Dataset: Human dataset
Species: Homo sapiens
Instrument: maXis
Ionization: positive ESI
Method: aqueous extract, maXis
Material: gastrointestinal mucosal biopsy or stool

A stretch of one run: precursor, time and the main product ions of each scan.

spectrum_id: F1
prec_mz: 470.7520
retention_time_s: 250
mz: [103.0514,120.0780,121.0813,129.0997,130.0836,147.1094,171.1095,173.1229,181.0926,187.1025,199.1030,201.1181,203.0975,207.1078,230.1434,233.1599,234.1621,235.1000,248.1551,261.1542,282.1395,287.1637,349.2011,359.1843,410.2352,428.2415,446.2522,447.2537]
intensity: [636,10000,980,1279,787,1122,1072,410,1409,404,989,379,414,1720,786,2747,523,471,2155,581,1151,468,1118,572,417,920,3311,634]

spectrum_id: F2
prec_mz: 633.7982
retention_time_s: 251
mz: [102.0535,110.0683,120.0786,121.0810,129.0994,136.0723,143.0785,159.0878,175.1150,185.0895,187.1023,191.1165,199.0652,201.0773,201.1182,211.1425,215.1001,215.1360,226.1101,235.1050,244.1577,261.1174,263.0966,286.0979,290.1360,332.1170,517.3018,633.7941]
intensity: [1641,3743,10000,2360,4812,1779,1788,4663,3713,1465,2893,1622,1696,1539,4111,1475,1788,1392,2009,1742,1594,2360,3069,1355,1493,2350,2074,4148]

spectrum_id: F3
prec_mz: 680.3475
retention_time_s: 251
mz: [102.0522,110.0694,120.0780,129.0988,147.1069,159.0857,167.1128,169.0571,183.1464,185.0854,187.0665,199.1034,201.1162,208.1070,226.1141,227.1008,229.1154,231.0916,235.1003,244.1197,264.1294,272.1521,309.1094,316.1808,407.2017,422.2340,427.2076,622.0098]
intensity: [4739,3472,8345,10000,4656,7354,3169,3525,4187,6309,4021,5703,5952,3333,4849,4270,6338,3499,3169,5015,5098,3389,3333,3582,3362,3140,3499,3362]

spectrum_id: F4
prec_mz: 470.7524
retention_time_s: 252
mz: [103.0512,120.0778,121.0815,129.0987,130.0825,144.0800,147.1092,171.1096,181.0927,185.0867,187.1031,199.1029,201.1184,207.1075,230.1450,233.1597,234.1611,235.1016,248.1548,261.1545,264.1292,282.1381,330.1748,349.2023,359.1845,428.2418,446.2503,447.2534]
intensity: [569,10000,1400,1263,1262,360,886,884,893,454,450,1261,529,1199,591,2104,403,424,1214,436,379,1060,326,1433,539,487,2472,354]

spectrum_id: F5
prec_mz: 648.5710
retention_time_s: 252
mz: [102.0536,110.0681,120.0773,129.0991,130.0616,132.0760,136.0716,147.0728,152.0558,155.0760,157.1299,159.0863,162.0992,173.0882,173.1220,183.1421,185.1234,188.0673,201.1196,205.0912,213.0813,217.0740,240.1278,258.0988,270.1081,298.2063,327.1577,493.7131]
intensity: [3042,3130,1940,10000,2903,2128,3103,2678,1902,2216,5557,2390,1902,1990,2090,1952,7085,3167,3242,1915,3818,2202,2603,2729,1927,1990,2915,2715]

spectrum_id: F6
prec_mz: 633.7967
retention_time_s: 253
mz: [110.0686,120.0773,129.0988,139.0470,145.0948,159.0854,166.0953,169.0939,173.0903,175.1141,183.1460,187.1019,199.0650,201.1181,212.0987,213.0795,217.0801,228.1389,229.1115,239.1073,243.1250,263.0953,268.1636,270.1379,277.1085,298.1459,306.0596,361.1520]
intensity: [2131,5137,10000,1486,1348,4043,1360,1740,1532,1797,1854,2639,1324,4966,1521,4102,1797,1578,1486,1337,1877,1544,1371,1486,1521,1360,1532,1498]

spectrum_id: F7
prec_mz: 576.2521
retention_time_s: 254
mz: [104.0529,110.0702,120.0800,129.1011,143.0804,147.1120,157.1319,171.1494,183.1105,185.0544,185.1269,185.1628,201.1212,203.0655,211.1434,213.0870,230.0913,231.0601,256.1656,302.1000,316.1505,344.1450,355.2303,369.1245,415.1801,458.2196,486.2157,557.1804]
intensity: [3630,3027,2196,5854,2888,3167,3823,2458,2510,8916,10000,3535,3647,5835,2458,2284,2476,5527,6465,2074,3054,7866,2144,6929,5688,2257,3271,3352]

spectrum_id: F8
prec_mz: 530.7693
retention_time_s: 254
mz: [103.0522,110.0706,120.0789,129.1009,130.0640,130.1031,136.0738,166.0881,169.0950,169.1329,171.1143,173.0538,173.1278,185.0915,187.1068,188.1082,195.1074,201.1212,215.1012,226.1132,226.1549,227.1003,272.1208,278.1509,279.1514,288.1451,309.1024,375.2037]
intensity: [3713,4771,5879,10000,2023,2354,2544,3806,3508,2559,2291,3318,3081,2291,5732,3240,2686,3301,3318,3870,7866,2196,3523,5796,2338,2196,4788,5293]

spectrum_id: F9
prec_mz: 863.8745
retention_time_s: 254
mz: [120.0795,129.1022,173.1280,201.1230,212.1032,213.0933,226.1202,243.1080,256.1605,258.1066,302.1003,316.1484,325.1862,328.1475,344.1423,355.2342,371.1817,373.1329,383.1977,415.1805,486.2153,487.2194,495.1975,599.3074,698.3648,699.3714,702.2449,765.3632]
intensity: [3323,3528,2874,3132,2478,2117,2529,3030,2703,3511,2393,2961,2289,2186,10000,1962,3650,2117,2031,7280,7954,2771,2220,4595,2323,2289,2151,2048]

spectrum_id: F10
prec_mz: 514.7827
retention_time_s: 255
mz: [110.0714,115.0854,120.0797,129.1007,130.0842,136.0735,141.0992,146.0605,159.0915,170.0570,171.0759,175.1172,187.1055,193.0972,197.1311,201.1208,207.1248,213.0867,219.0759,221.1334,226.1530,227.1389,237.1314,245.1676,302.0964,302.1382,325.2085,424.2682]
intensity: [2166,1439,4060,10000,1696,3262,1510,1681,3120,1880,2307,1581,5342,1965,1624,3662,1952,2179,2549,1453,1809,1738,1553,1439,1581,1482,1495,1581]

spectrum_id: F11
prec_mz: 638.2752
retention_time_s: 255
mz: [110.0718,129.1004,130.0499,143.0806,157.1328,171.1479,185.0530,185.1276,185.1638,198.1244,199.1404,201.0842,201.1245,203.0647,213.1561,229.1132,231.0596,235.0191,256.1642,274.1359,282.0905,287.0977,302.0937,316.1508,327.2369,344.1431,415.1823,426.1469]
intensity: [2494,4712,2344,2935,5962,3235,3936,9189,5005,2043,2302,2585,5078,4370,2786,2485,8540,2161,10000,2427,2352,2561,2327,2703,2927,6821,2852,4263]

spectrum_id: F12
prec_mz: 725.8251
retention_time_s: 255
mz: [120.0798,129.1024,133.0597,155.0814,173.0549,173.1230,183.1480,184.1108,185.1295,187.0711,190.0810,191.1146,201.1238,207.1114,219.1112,235.1061,243.1108,254.1493,261.1187,272.1591,276.1324,306.1436,358.1367,363.1675,408.1847,495.2195,496.2254,679.3381]
intensity: [9023,4634,10000,2532,5317,2482,2898,2910,2360,4683,9326,2996,3142,4731,3044,4878,2751,3557,6982,2274,3081,6040,2250,2433,4231,2837,2201,2935]

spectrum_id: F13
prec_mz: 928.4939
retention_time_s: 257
mz: [120.0849,129.1050,136.0824,138.0620,169.1382,183.1598,186.0879,201.1297,227.1118,245.1223,246.1157,258.1206,281.0969,298.1679,410.1846,412.2687,452.2440,469.2643,542.2379,666.7153,672.3920,707.8695,708.3696,709.3710,745.3771,816.3917,872.9636,928.4946]
intensity: [1940,2056,2604,3035,1609,1742,1591,2256,1526,9123,1575,2006,1658,1658,1857,1625,1724,1509,1426,1460,1410,5970,6105,1675,2073,1526,2073,10000]

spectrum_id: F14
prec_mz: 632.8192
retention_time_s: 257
mz: [110.0747,120.0851,129.1082,133.0657,136.0657,152.0621,155.0868,159.0952,167.1223,171.1157,173.0639,173.1345,183.1180,187.1133,190.0874,195.1240,201.1301,207.1210,226.1617,227.1085,229.1255,235.1156,244.0981,261.1272,298.1501,459.2464,473.1839,546.2703]
intensity: [3911,6270,9575,10000,3147,5684,4158,3438,3101,3213,5439,3774,3347,8628,8179,4314,5752,6133,5190,3687,4314,7236,4360,5171,3528,9482,4966,3101]

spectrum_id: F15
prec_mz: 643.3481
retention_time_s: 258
mz: [101.0739,102.0578,110.0749,114.0594,115.0886,120.0849,129.1068,136.0802,141.1082,185.0997,187.1150,201.1310,213.0918,217.0892,230.1243,230.1566,243.1053,244.1077,245.0861,250.1287,261.0964,263.1476,264.1515,285.1668,292.1751,358.1317,376.1287,589.3608]
intensity: [1593,3533,1718,1548,1459,2197,10000,1628,1646,1423,2269,1637,2081,2429,1726,2465,2118,1743,4768,1548,1743,7026,2002,1432,1842,2900,1486,1459]

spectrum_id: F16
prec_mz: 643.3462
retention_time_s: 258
mz: [102.0581,110.0752,114.0589,120.0837,129.1072,136.0813,155.0878,169.1027,185.1022,187.0776,187.1120,191.0941,199.0790,201.1303,205.1087,215.1119,219.0887,226.1613,230.1592,233.1022,243.1104,245.0893,247.0843,263.1484,264.1520,329.1871,334.1854,428.2670]
intensity: [5112,1825,1392,2205,10000,2231,1761,1698,1599,1437,1527,2006,1979,1635,1382,1364,1852,2937,2556,1589,1671,2756,1599,7642,2476,1472,1337,1373]

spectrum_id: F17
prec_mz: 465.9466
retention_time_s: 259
mz: [110.0748,111.0751,120.0838,127.0910,129.1068,141.1081,145.0658,155.0887,156.0816,157.1115,159.1194,166.0933,173.1331,174.1392,175.0969,183.1530,185.0981,201.1289,203.1056,209.1113,211.1230,213.0998,215.1375,231.1053,235.1215,243.1406,287.1625,306.1705]
intensity: [5562,1997,5215,2822,10000,2203,2341,3545,3115,2272,4543,2961,9761,2220,2100,2563,2805,4131,3132,2031,2169,2668,2238,3425,2874,1927,1945,2083]

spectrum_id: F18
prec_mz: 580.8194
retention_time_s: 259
mz: [110.0745,120.0851,129.1055,136.0796,141.1079,147.1197,156.0825,156.1061,159.0811,173.1323,175.1271,183.1222,185.1322,186.1335,187.1128,201.1295,202.1368,205.1038,213.0905,213.0947,215.1044,226.1620,237.1443,242.1927,244.1733,255.1507,296.1699,368.1746]
intensity: [4988,8955,7939,4438,4333,4177,7285,3186,6084,3237,4438,4490,4910,3655,4778,10000,3655,4438,5015,4204,3838,6685,3447,4490,5430,3916,4150,3315]

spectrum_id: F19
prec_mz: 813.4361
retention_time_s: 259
mz: [110.0740,120.0847,129.1067,136.0811,155.0867,159.1176,181.0693,186.1289,201.1291,203.1065,213.0909,216.1399,227.1108,228.1113,231.1051,235.1306,238.0951,240.1491,256.1033,274.1128,283.1503,286.1450,341.1553,355.1731,358.2091,495.2698,536.6418,596.3256]
intensity: [5264,3845,3799,7764,3389,2739,2717,2861,4736,2668,3389,2837,3823,3269,4182,2668,2717,2861,3894,10000,3342,3076,2788,3655,3318,3005,3030,3030]

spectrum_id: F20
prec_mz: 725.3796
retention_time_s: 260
mz: [110.0689,120.0824,126.0536,129.1014,136.0751,141.1002,153.0636,155.1145,167.1171,175.1185,183.1120,183.1472,187.1050,195.1130,200.1385,201.1219,201.1401,211.1432,226.1157,228.1334,229.1169,325.1840,546.9412,547.2735,579.2907,579.6213,579.9565,723.3624]
intensity: [1742,2024,3923,2415,2612,1289,1146,1365,2229,3059,2642,6191,1296,2394,10000,1268,1907,2668,1304,3909,1448,3779,1592,1412,3340,3196,2935,1556]

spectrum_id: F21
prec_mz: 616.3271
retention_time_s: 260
mz: [104.0525,120.0783,129.1014,136.0732,143.1153,145.0597,153.1029,155.0771,169.0947,169.1322,173.1283,183.1114,183.1466,187.0691,187.1046,187.1419,197.1272,201.1219,202.1241,213.0871,217.0814,226.1525,245.0765,249.1605,270.1400,284.1593,399.1608,491.2376]
intensity: [4277,5322,10000,3230,3096,2917,4500,2874,3518,4766,9487,2961,3252,3208,4810,5122,4678,4521,3452,5190,3696,6523,3118,3096,2961,3586,3252,4453]

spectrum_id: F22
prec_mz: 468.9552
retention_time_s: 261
mz: [103.0554,110.0715,120.0798,129.1000,155.1186,156.0750,159.1108,160.1141,173.1277,183.1475,187.1071,187.1414,195.1106,199.1049,199.1821,201.1224,209.1033,211.1442,227.1719,237.1329,240.1252,255.1445,282.1789,293.1653,314.2090,365.2209,396.7364,465.2797]
intensity: [863,2268,1411,4836,816,6377,10000,1511,3103,2026,3879,1324,1805,883,1960,2695,983,1104,1986,850,856,1024,1191,883,1050,1037,1083,1184]

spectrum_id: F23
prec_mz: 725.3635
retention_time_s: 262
mz: [98.0574,110.0681,120.0779,126.0511,129.0999,136.0715,169.1275,175.1141,183.1089,183.1457,187.1052,195.1078,200.1334,211.1363,226.1095,228.1254,229.1314,242.1826,325.1805,326.1797,514.5793,546.9285,579.2805,579.6105,579.9470,580.2795,598.8046,674.3149]
intensity: [1250,1616,1602,1781,2328,1377,1669,2230,2216,6338,1609,1759,10000,2754,1489,2627,1362,1243,3232,1429,1625,1841,1766,2822,2134,1453,1497,1205]

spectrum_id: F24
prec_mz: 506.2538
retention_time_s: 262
mz: [110.0673,120.0790,129.0979,130.1038,136.0722,145.0638,147.1087,152.0485,155.0773,156.0961,159.0894,185.0858,187.1037,197.1194,199.1249,201.1179,213.0804,215.0978,223.1506,226.1516,227.0988,228.1630,229.1138,235.1048,240.1237,283.1691,286.1289,287.1234]
intensity: [3044,1595,10000,1749,1870,1046,1012,1175,986,1270,1973,1398,2469,1261,1038,4546,2505,1192,978,3130,1312,1003,1896,986,1003,1072,1149,1440]

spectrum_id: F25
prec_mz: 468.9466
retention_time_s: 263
mz: [110.0687,120.0782,129.0965,136.0725,147.1143,152.0513,156.0732,159.1106,171.0991,173.1208,183.1090,184.1004,185.1619,187.1014,187.1371,200.1322,201.1158,213.0792,215.1383,228.1284,241.1129,255.1310,297.1850,298.1218,314.1958,321.1866,339.2251,443.1313]
intensity: [5381,3738,10000,1971,2115,2751,4353,3184,2279,1971,1909,2668,2484,2668,3264,2423,5298,3655,3533,2032,3921,2239,1951,2197,2218,2115,1992,1930]

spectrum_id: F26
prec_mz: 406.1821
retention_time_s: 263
mz: [101.0669,110.0682,120.0774,136.0711,137.0778,146.0563,156.0733,159.0765,162.0969,166.0565,167.0577,174.0869,176.1044,192.0957,193.0924,201.1185,207.1186,212.1130,235.1125,237.1174,238.1205,253.1266,283.1317,285.1257,303.1363,304.1402,382.1771,400.1864]
intensity: [1155,10000,2415,9248,1212,844,1519,792,915,3447,773,1866,924,2842,1650,839,2380,919,4856,7231,1033,886,995,2023,5161,1453,1584,1891]

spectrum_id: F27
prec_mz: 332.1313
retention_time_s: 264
mz: [105.0656,116.0499,124.0795,136.0692,170.0710,174.0577,175.0646,181.0206,199.0659,203.0579,204.0666,205.0646,217.0388,223.1494,230.0398,231.0496,232.0517,237.1248,245.1002,251.1403,288.1442,289.1478,314.1210,315.1261,316.0995,317.1007,330.2267,332.1327]
intensity: [1071,714,592,662,618,548,766,601,574,592,1393,748,1375,557,775,6475,1001,583,3743,557,2324,705,10000,1793,2690,757,644,9790]

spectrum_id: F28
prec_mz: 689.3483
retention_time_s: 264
mz: [103.0500,110.0675,120.0770,129.0992,132.0989,136.0725,155.0753,156.0971,157.1299,169.1241,173.1237,175.0820,181.0933,183.1017,187.0707,187.1037,201.0811,201.1173,217.0770,226.1503,229.1126,247.1055,251.0948,286.1426,343.1959,371.1901,426.1751,533.7986]
intensity: [1794,5576,3311,6660,2197,3047,1934,2559,1710,2448,2935,2128,2073,2003,3240,3574,2656,10000,3157,1808,3977,1753,1738,2142,1960,2142,2045,1738]

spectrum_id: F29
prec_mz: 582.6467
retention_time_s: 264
mz: [110.0682,120.0757,129.0989,136.0724,156.0727,185.1636,187.1014,199.1064,201.1174,209.0846,212.1355,213.0817,213.1562,214.1089,215.0959,215.1329,226.1124,226.1453,227.0960,229.1122,240.1286,244.1238,247.1223,298.1790,343.1904,344.1746,456.2687,569.3544]
intensity: [2935,2468,10000,5376,2418,2783,6753,2078,2292,2720,2015,2544,1876,2141,2217,1801,1738,2380,3728,2229,2053,2002,1776,1876,3704,2217,1952,2532]

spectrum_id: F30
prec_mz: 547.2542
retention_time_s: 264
mz: [104.0503,110.0688,115.0821,129.0980,136.0665,147.1084,155.0793,156.0712,157.0908,159.0878,169.0935,173.1237,185.0867,186.1173,187.1042,200.1311,201.1167,213.0812,215.0967,217.1301,226.1474,234.1254,235.1053,286.1292,312.1423,357.2041,441.1839,545.2662]
intensity: [1606,3547,3120,10000,1687,1914,2837,2583,1927,1807,1741,2343,1847,1606,3909,2262,4377,3801,1687,2102,3225,1593,2142,2089,1860,2021,1674,2329]

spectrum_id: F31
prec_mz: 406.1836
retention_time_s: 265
mz: [93.0423,110.0689,120.0779,129.0997,135.0644,136.0724,148.0712,156.0726,159.0608,162.0970,166.0553,174.0878,176.1017,192.0964,193.0949,207.1196,235.1138,237.1179,238.1186,283.1378,285.1259,303.1382,304.1426,313.1229,336.1751,364.1658,382.1777,400.1882]
intensity: [1437,8433,6162,2122,1915,10000,952,1637,945,1714,2979,2996,1235,3298,1123,2394,4663,8071,1472,987,2465,5371,1035,1058,945,1637,1170,1862]

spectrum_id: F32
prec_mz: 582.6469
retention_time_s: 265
mz: [101.0689,104.0498,120.0790,129.0985,131.1171,136.0725,159.0865,169.0937,181.0936,183.1437,185.0891,187.1029,197.1286,201.1204,209.0881,213.0809,213.1576,215.1353,226.1193,226.1498,227.0983,235.1036,236.1075,240.1259,258.1489,284.1161,340.1783,569.3595]
intensity: [2180,1456,1730,10000,1354,2200,2134,1672,1692,2952,1578,1550,2500,4802,1448,2781,1578,1476,1578,2002,2152,1654,1306,2124,1484,1664,1560,1372]

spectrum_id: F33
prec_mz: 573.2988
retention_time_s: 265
mz: [110.0679,120.0771,129.0994,133.0559,134.0431,136.0719,155.0767,159.0742,159.0831,166.0569,169.0947,171.0729,171.1070,174.1292,183.1063,185.0843,186.1191,187.1024,197.1610,199.1008,200.1329,201.1173,211.1444,213.0815,226.1479,244.1633,325.1816,441.1916]
intensity: [7505,4990,7393,4651,3120,4253,2419,3687,2798,3101,2457,4197,2759,3025,4990,2646,3271,2834,2288,2798,3384,10000,2627,6709,4385,2610,2439,2646]

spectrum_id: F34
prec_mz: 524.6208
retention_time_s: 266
mz: [120.0779,127.0836,129.0990,138.0654,152.0522,159.0886,159.1076,166.0778,175.1136,185.1210,187.1018,201.1183,202.1241,209.0999,213.0822,216.1275,217.0726,225.1018,226.1137,226.1475,233.1565,240.1290,256.1218,270.1028,283.1727,327.1642,410.1930,476.2367]
intensity: [10000,2118,7563,2349,2688,2563,2510,2064,2349,2242,4858,6050,2224,2332,4146,3291,2634,2135,2206,4146,4858,5571,2135,2491,2722,2153,2260,2722]

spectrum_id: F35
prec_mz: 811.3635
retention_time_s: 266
mz: [129.0984,131.0777,136.0581,136.0732,141.0979,148.0555,166.0564,169.0950,169.1303,186.0733,195.1046,199.1038,207.1081,212.1248,215.1328,226.1103,229.1120,235.1141,243.1276,244.1561,253.1318,264.1275,266.1383,303.1326,312.1448,397.1887,400.1873,643.3278]
intensity: [10000,3259,3633,3545,2275,2668,2275,2341,3457,3501,2363,2253,2253,2385,3523,2734,2822,4377,2561,2253,2539,2844,2253,2297,2407,2561,6738,3064]

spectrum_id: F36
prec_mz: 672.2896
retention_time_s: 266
mz: [102.0533,110.0674,120.0769,129.0608,129.0989,133.0572,136.0722,153.0658,157.1313,171.1438,185.0519,185.1230,185.1594,187.1031,195.1073,201.1186,203.0630,213.0779,226.1499,231.0567,243.1367,256.1579,284.1880,332.1264,343.2039,344.1384,458.2208,630.2690]
intensity: [2405,4185,2456,1807,10000,2125,1807,1832,2430,2532,3027,4465,2048,2634,3245,3574,2328,2405,2086,5825,1870,3474,1844,2100,2456,2112,2112,3308]

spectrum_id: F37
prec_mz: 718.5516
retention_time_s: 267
mz: [115.0844,129.1004,143.0782,157.1296,167.0764,173.1214,185.0506,185.0895,185.1237,185.1613,201.1190,203.0624,213.0819,213.1515,226.1509,227.1049,231.0542,256.1573,312.1540,316.1395,343.2018,344.1365,415.1757,441.1956,458.2166,486.2039,564.3076,599.2882]
intensity: [2854,10000,3552,3691,4072,3394,3691,4971,5591,6108,5430,4192,5986,5010,3911,3113,5151,8984,2974,3892,5850,5049,3772,3015,3813,3154,2676,2795]

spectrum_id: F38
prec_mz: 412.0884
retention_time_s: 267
mz: [120.0775,129.0968,130.0873,132.0817,134.8320,136.0836,142.0848,146.0380,158.0884,181.0587,183.1450,216.1068,231.0510,243.1663,249.0938,273.8836,286.1067,291.1317,314.1226,315.1239,316.1237,331.2124,332.1333,333.1359,344.1673,376.1265,383.6933,390.1252]
intensity: [1926,941,534,426,477,579,789,471,540,648,579,458,1583,426,496,496,471,451,10000,1494,515,451,6992,1087,432,432,458,426]

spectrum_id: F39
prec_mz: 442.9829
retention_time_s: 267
mz: [110.0696,120.0788,129.0988,136.0599,139.0833,152.0535,155.0753,171.0711,171.1112,173.1229,174.1281,175.1137,187.1036,195.1037,201.1171,217.0732,230.1045,231.0872,240.1266,250.1073,259.0885,268.1737,304.1685,305.1503,322.1782,323.1823,366.1508,424.1649]
intensity: [4668,5171,10000,2472,4211,3889,3044,2632,3799,4919,2815,2563,3411,3113,5425,3271,2517,3020,3203,2402,3411,3296,2494,4919,3914,2472,2747,2654]

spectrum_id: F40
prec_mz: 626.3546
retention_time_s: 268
mz: [110.0713,129.1009,136.0771,171.0787,173.1244,181.0966,183.1138,185.0899,199.1056,200.1379,201.1202,213.0840,226.1197,230.1145,233.1651,268.1672,274.1123,286.1418,297.1902,325.1865,377.2187,478.9968,541.0073,542.0044,559.0181,622.0356,623.0307,624.0319]
intensity: [640,1694,823,469,829,485,485,757,485,621,564,532,491,497,598,671,548,478,573,481,507,507,738,674,529,1013,10000,4658]

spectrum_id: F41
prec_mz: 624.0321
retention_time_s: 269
mz: [331.9510,393.9688,413.9750,415.9691,455.9855,475.9902,477.9876,540.0051,541.0070,558.0150,622.0290,624.0325]
intensity: [202,310,233,267,346,363,667,1450,245,509,10000,255]

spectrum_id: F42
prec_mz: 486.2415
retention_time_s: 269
mz: [103.0562,106.0498,110.0703,120.0799,122.0598,129.1006,132.0832,136.0796,138.0533,159.0709,166.0581,177.0965,183.1434,185.0895,187.1052,201.1185,207.1189,211.1441,213.0881,216.1328,226.1547,235.1184,237.1200,238.1188,253.1657,285.1347,382.1413,400.1590]
intensity: [1984,2593,3491,3135,1847,10000,2390,1763,2203,1881,1932,1898,1967,1831,2795,4270,2407,1949,1780,2949,2457,4084,3542,1746,1967,2000,1763,1949]

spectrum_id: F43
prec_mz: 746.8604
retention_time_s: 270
mz: [120.0812,126.0538,129.1011,136.0724,143.0778,155.0798,157.1319,167.1172,185.1257,200.1386,201.1219,202.1251,229.1169,230.1171,250.1236,256.1658,266.1476,284.1605,300.1536,301.1552,330.1264,371.1910,372.1942,456.2752,484.2760,582.2340,583.3380,696.2753]
intensity: [880,876,2040,884,1331,858,955,967,924,1152,10000,1042,8438,1584,1077,1711,1094,1545,8750,2124,955,6665,1730,1007,1458,1353,1134,1427]

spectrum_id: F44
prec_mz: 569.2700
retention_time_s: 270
mz: [110.0714,118.0881,120.0794,129.1010,136.0744,174.0900,183.1102,187.1070,193.0976,195.0846,199.1037,200.1381,201.1226,226.1158,226.1512,229.1175,231.1214,235.1163,236.1197,237.1210,257.1392,265.1162,266.1203,285.1292,328.1454,441.1972,497.2144,567.2956]
intensity: [5073,1272,3770,4285,3096,1960,2211,2649,1256,1643,1544,1400,2839,1348,2483,2097,1226,4497,1423,10000,1265,1885,1416,1385,1265,1703,1613,2869]

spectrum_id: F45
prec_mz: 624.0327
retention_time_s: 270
mz: [393.9692,413.9747,415.9702,455.9858,475.9908,477.9877,540.0049,558.0172,622.0291,624.0318]
intensity: [315,228,205,247,257,508,1151,453,10000,243]

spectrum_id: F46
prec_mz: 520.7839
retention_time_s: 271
mz: [110.0697,120.0780,129.1012,130.0634,132.0775,139.0857,141.1010,159.0898,164.1143,166.0602,170.0593,181.0974,183.1453,186.1230,187.1068,199.1080,201.1207,209.1377,220.1086,223.1551,237.1337,251.1470,285.1917,350.2175,372.1964,417.2449,451.2640,471.2762]
intensity: [5547,1674,10000,3542,2532,1912,1746,7788,2883,4060,2769,1736,1736,4927,3213,1932,2583,2345,2469,2190,8203,2583,1818,3328,1757,2717,1818,1829]

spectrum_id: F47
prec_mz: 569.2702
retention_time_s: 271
mz: [110.0709,118.0871,120.0800,129.1014,136.0742,137.0775,155.0813,166.0581,173.1279,183.1118,185.0952,187.1044,193.0981,201.1214,207.1249,213.0880,215.1013,226.1533,227.1024,228.1315,235.1190,237.1227,238.1242,265.1185,282.1180,285.1316,397.6807,567.3009]
intensity: [5581,1481,5337,5371,6758,2866,1945,1394,1812,2150,1385,1638,1748,2834,2134,2173,1693,2678,1826,1520,3684,10000,3032,2505,1741,1504,1440,2189]

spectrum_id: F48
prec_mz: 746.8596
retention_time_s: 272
mz: [98.0587,102.0524,120.0813,129.1024,136.0747,142.1014,167.1159,171.1109,173.1254,187.1063,195.1107,197.1237,200.1377,201.1223,202.1213,211.1416,213.0892,226.1516,229.1169,230.1126,250.1207,256.1653,300.1553,301.1580,332.1409,371.1884,438.1775,484.2789]
intensity: [3066,2496,2083,4963,3010,1897,2426,1826,2025,2383,2368,4023,6274,10000,2781,1997,3281,1884,6348,1912,2595,2781,7690,2939,2668,4565,2482,2383]

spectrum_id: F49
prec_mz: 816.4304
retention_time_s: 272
mz: [110.0693,120.0779,127.0864,129.0996,133.0592,159.0883,185.0921,199.1046,201.1229,213.0858,216.0931,226.1551,229.1189,244.0916,272.1486,286.1389,296.1612,300.1538,311.1441,315.1300,316.1705,319.1695,371.1903,406.2157,420.2328,484.2757,532.2784,555.3555]
intensity: [2705,2534,2123,3152,2654,2209,3186,2157,4419,2192,1935,3186,2620,10000,2003,2054,2209,4470,1952,7588,1935,1969,4023,1986,1952,7070,2295,2072]

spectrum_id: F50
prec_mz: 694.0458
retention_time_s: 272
mz: [110.0715,120.0786,127.0854,129.1015,136.0756,159.0899,159.1087,166.0621,167.0784,169.0955,169.1309,181.1024,183.1483,185.0882,195.1091,201.1233,211.1389,213.0849,215.0989,226.1507,228.1077,228.1354,237.1329,268.1633,294.1459,350.2158,411.2674,626.3424]
intensity: [3037,2317,4531,10000,3323,2676,1798,1813,2000,2646,2144,1770,4158,2288,1813,2245,2474,2905,3167,3943,1798,2188,2188,2576,1713,1842,1741,2115]

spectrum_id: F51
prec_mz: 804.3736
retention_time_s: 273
mz: [129.1001,143.0799,147.1143,185.1264,231.0594,250.1188,256.1649,257.0762,300.1544,316.1486,344.1432,345.1458,346.1491,373.1339,415.1800,416.1843,438.1815,441.1982,458.2271,468.2036,486.2181,487.2197,525.2104,582.2343,599.2996,600.3047,696.2782,698.3683]
intensity: [1439,953,1008,3320,3293,2585,2441,941,1509,2188,10000,1412,1008,2998,9048,2152,1517,1488,1805,1011,7710,2240,993,1305,4187,1841,2083,1981]
